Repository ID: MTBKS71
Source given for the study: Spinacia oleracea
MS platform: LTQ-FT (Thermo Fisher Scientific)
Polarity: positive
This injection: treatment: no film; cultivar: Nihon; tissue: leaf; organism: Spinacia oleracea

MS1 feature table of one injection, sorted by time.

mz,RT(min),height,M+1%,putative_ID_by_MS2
235.181,40.41,1.3e5,18,
793.403,40.41,5.5e4,43,
1270.690,40.49,3.4e4,64,
955.582,40.49,3.1e4,65,
478.293,40.52,7.9e5,20,
497.312,40.73,1.2e5,27,
515.322,40.73,1.1e5,30,
532.349,40.73,9.4e4,30,
655.391,40.94,1.7e5,35,
672.418,40.94,7.1e4,36,
515.322,41.33,1.1e6,24,
1029.639,41.33,4.1e5,53,
532.349,41.33,3.0e5,30,
353.269,41.33,1.7e5,22,
1046.667,41.33,1.4e5,60,
497.312,41.33,1.1e5,29,
1123.600,41.33,6.4e4,66,
1011.629,41.33,4.9e4,67,
677.376,41.33,4.8e4,27,
574.360,41.33,4.0e4,29,
1068.076,41.33,3.0e4,72,
235.181,41.62,1.2e5,-,
583.415,41.73,5.5e5,42,
454.294,41.82,6.2e4,27,
235.181,41.87,1.3e5,18,
731.608,41.90,4.8e4,-,
681.407,41.94,3.4e4,33,
817.515,42.06,5.0e4,-,
520.341,42.15,1.1e5,24,
757.624,42.27,7.5e4,-,
540.613,42.46,7.7e4,-,
540.948,42.56,6.1e4,-,
454.293,42.76,1.1e6,18,C21H45NO7P+
907.581,42.76,8.3e4,46,
1196.776,42.79,3.7e4,66,
454.285,42.79,3.2e4,19,
520.340,43.14,4.3e5,25,
758.627,43.44,3.9e4,-,
743.488,43.47,1.6e5,-,
714.509,43.50,3.4e4,-,
760.514,43.56,3.6e4,-,
744.491,43.63,7.5e4,-,
480.309,44.03,1.4e5,24,
235.181,44.60,1.2e5,-,
954.618,45.75,1.3e5,-,
955.622,45.88,7.6e4,-,
614.487,45.91,2.2e5,-,
601.427,45.91,1.3e5,43,
1118.728,45.94,7.6e4,72,
775.537,45.97,3.0e5,-,
937.591,45.97,1.8e5,51,
776.541,46.07,1.3e5,31,
1133.747,46.10,3.1e4,-,
613.484,46.16,5.7e5,-,
378.036,46.16,2.3e5,-,
615.491,46.16,4.4e4,17,
1132.744,46.35,5.1e4,-,
601.427,48.20,6.2e4,49,
585.452,48.23,6.5e5,34,
1494.009,48.26,8.7e4,98,
831.576,48.26,3.3e4,55,
780.556,48.29,1.1e5,47,
765.537,48.29,9.1e4,26,
1355.784,48.29,7.0e4,-,
626.480,48.29,3.7e4,-,
747.506,48.35,3.2e5,46,
764.533,48.39,2.0e5,-,
1101.699,48.39,1.2e5,62,
786.603,48.39,7.1e4,-,
778.540,48.39,5.8e4,51,
1356.788,48.39,5.6e4,48,
587.460,48.39,4.4e4,15,
787.607,48.48,3.4e4,-,
496.341,48.92,7.3e4,-,
235.181,48.99,1.3e5,14,
1140.660,50.47,6.6e4,37,
872.773,50.50,3.0e4,56,
308.001,50.50,2.9e4,-,
1139.656,50.56,9.4e4,-,
619.437,51.09,3.2e4,51,
607.293,51.29,4.2e5,36,
235.181,51.52,1.5e5,-,
308.001,51.72,3.3e4,-,
309.998,51.75,2.9e4,-,
308.001,52.18,2.9e4,-,
1123.681,52.30,3.8e5,-,
1125.689,52.33,8.6e4,-,
235.181,52.56,1.5e5,16,
1124.685,52.88,2.5e5,-,
897.631,53.07,3.0e4,65,
599.411,53.31,4.3e5,39,
617.421,53.31,9.1e4,39,
601.427,53.65,3.0e4,46,
235.181,53.84,1.3e5,-,
235.181,54.02,1.3e5,18,
792.565,54.34,8.6e4,54,
871.575,54.37,1.1e5,58,
775.538,54.41,4.7e4,44,
613.484,54.44,1.1e5,44,
235.181,54.60,1.2e5,14,
926.587,54.76,5.6e4,51,
585.453,54.76,5.4e4,32,
1132.743,54.76,3.8e4,72,
614.233,55.06,3.2e4,-,
810.416,55.08,1.6e6,78,
609.281,55.08,1.4e6,32,
540.614,55.08,4.7e5,77,
308.001,55.08,2.9e5,12,
1101.701,55.08,2.3e5,62,
350.118,55.08,8.8e4,17,
311.995,55.08,7.9e4,14,
818.414,55.08,4.8e4,117,
691.022,55.08,3.9e4,-,
235.181,55.10,1.6e5,20,
1360.766,55.10,4.1e4,176,
614.242,55.10,3.6e4,-,
552.819,55.10,2.9e4,-,
811.420,56.81,2.5e5,9,
